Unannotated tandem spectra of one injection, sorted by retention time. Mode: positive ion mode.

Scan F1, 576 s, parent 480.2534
168.081 (I=0.062)
181.090 (I=0.094)
182.096 (I=0.087)
184.112 (I=0.163)
196.111 (I=0.501)
197.119 (I=0.118)
213.055 (I=0.104)
252.174 (I=1.000)
253.178 (I=0.244)
302.078 (I=0.060)
318.223 (I=0.106)
424.190 (I=0.576)
425.194 (I=0.180)
480.252 (I=0.549)

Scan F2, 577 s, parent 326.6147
221.861 (I=0.322)
239.070 (I=0.414)
240.069 (I=0.293)
241.048 (I=0.493)
243.099 (I=0.293)
252.178 (I=0.307)
256.071 (I=0.271)
271.051 (I=0.407)
271.096 (I=0.679)
284.918 (I=0.350)
285.110 (I=0.293)
297.112 (I=1.000)
306.078 (I=0.443)
315.108 (I=0.350)

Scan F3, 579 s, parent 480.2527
169.173 (I=0.162)
177.054 (I=0.176)
180.084 (I=0.239)
182.095 (I=0.270)
188.077 (I=0.167)
196.114 (I=0.284)
250.155 (I=0.270)
251.075 (I=0.378)
252.172 (I=1.000)
253.087 (I=0.171)
421.237 (I=0.158)
424.197 (I=0.203)
477.336 (I=0.203)
480.247 (I=0.221)

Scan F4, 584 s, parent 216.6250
83.088 (I=0.089)
116.008 (I=0.084)
170.103 (I=0.092)
177.981 (I=0.094)
181.092 (I=0.115)
182.111 (I=0.131)
183.017 (I=0.084)
191.127 (I=0.081)
193.060 (I=0.202)
196.115 (I=0.099)
204.097 (I=0.084)
205.118 (I=0.867)
207.018 (I=0.128)
214.121 (I=1.000)

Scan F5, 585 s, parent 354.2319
109.100 (I=0.044)
110.975 (I=0.049)
137.039 (I=0.037)
146.997 (I=0.052)
156.112 (I=0.038)
161.011 (I=0.039)
196.114 (I=0.073)
197.117 (I=0.041)
205.114 (I=0.061)
214.121 (I=0.058)
321.210 (I=0.035)
335.257 (I=0.041)
349.208 (I=0.050)
354.233 (I=1.000)

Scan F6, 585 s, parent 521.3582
95.089 (I=0.036)
110.974 (I=0.042)
165.116 (I=0.033)
196.113 (I=0.148)
205.115 (I=0.108)
214.123 (I=0.095)
237.116 (I=0.029)
259.125 (I=0.032)
309.137 (I=0.032)
349.209 (I=0.083)
354.232 (I=1.000)
354.687 (I=0.043)
354.735 (I=0.474)
355.230 (I=0.110)

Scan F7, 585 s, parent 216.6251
80.947 (I=0.163)
167.018 (I=0.135)
170.045 (I=0.163)
175.022 (I=0.135)
178.101 (I=0.153)
182.052 (I=0.140)
193.058 (I=0.316)
197.091 (I=0.153)
204.094 (I=0.191)
205.118 (I=1.000)
206.129 (I=0.186)
207.217 (I=0.191)
214.122 (I=0.433)
215.124 (I=0.502)

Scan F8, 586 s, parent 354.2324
83.087 (I=0.073)
110.974 (I=0.041)
133.101 (I=0.050)
141.093 (I=0.046)
143.000 (I=0.035)
187.110 (I=0.086)
196.118 (I=0.051)
205.120 (I=0.039)
215.170 (I=0.036)
271.113 (I=0.036)
317.249 (I=0.092)
331.303 (I=0.036)
335.264 (I=0.061)
354.232 (I=1.000)

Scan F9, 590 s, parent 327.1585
115.965 (I=0.064)
180.066 (I=0.071)
183.083 (I=0.089)
185.058 (I=0.062)
209.156 (I=0.064)
213.053 (I=0.060)
239.064 (I=0.138)
252.926 (I=0.060)
259.094 (I=0.187)
261.900 (I=0.091)
271.093 (I=0.351)
294.203 (I=0.102)
325.133 (I=0.073)
327.162 (I=1.000)

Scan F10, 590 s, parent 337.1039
135.117 (I=0.079)
146.995 (I=0.094)
179.145 (I=0.088)
184.881 (I=0.097)
196.108 (I=0.167)
198.130 (I=0.094)
207.909 (I=0.091)
212.915 (I=0.101)
248.136 (I=0.104)
248.935 (I=0.104)
289.918 (I=0.082)
296.329 (I=0.085)
316.107 (I=0.120)
337.105 (I=1.000)

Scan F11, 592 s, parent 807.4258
365.164 (I=0.022)
381.207 (I=0.117)
382.212 (I=0.030)
403.187 (I=0.412)
404.193 (I=0.093)
405.242 (I=0.023)
406.226 (I=0.022)
421.205 (I=0.033)
427.225 (I=1.000)
428.231 (I=0.240)
429.234 (I=0.047)
444.211 (I=0.021)
468.247 (I=0.037)
785.134 (I=0.026)

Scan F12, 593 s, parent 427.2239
162.992 (I=0.127)
211.214 (I=0.167)
250.158 (I=0.155)
261.150 (I=0.127)
264.170 (I=0.147)
275.927 (I=0.123)
284.058 (I=0.151)
325.157 (I=0.179)
327.227 (I=0.135)
338.090 (I=0.274)
339.109 (I=0.163)
363.203 (I=0.127)
381.204 (I=0.901)
427.221 (I=1.000)

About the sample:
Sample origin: Citrus sinensis
Instrument: maXis 4G
Study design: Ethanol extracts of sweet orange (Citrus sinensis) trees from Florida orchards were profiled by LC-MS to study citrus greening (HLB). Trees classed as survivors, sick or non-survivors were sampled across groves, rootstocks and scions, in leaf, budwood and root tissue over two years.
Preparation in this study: Ethanol extraction of leaf, budwood and root tissue; LC-MS/MS on a Bruker maXis 4G qTOF; ethanol blanks run on plates.
Strain: Hamlin scion
Genotype: rootstock Swingle
Extract: ethanol
Health: Survivor
Setting: orchard grove
Disease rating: 1
Material: Roots
Data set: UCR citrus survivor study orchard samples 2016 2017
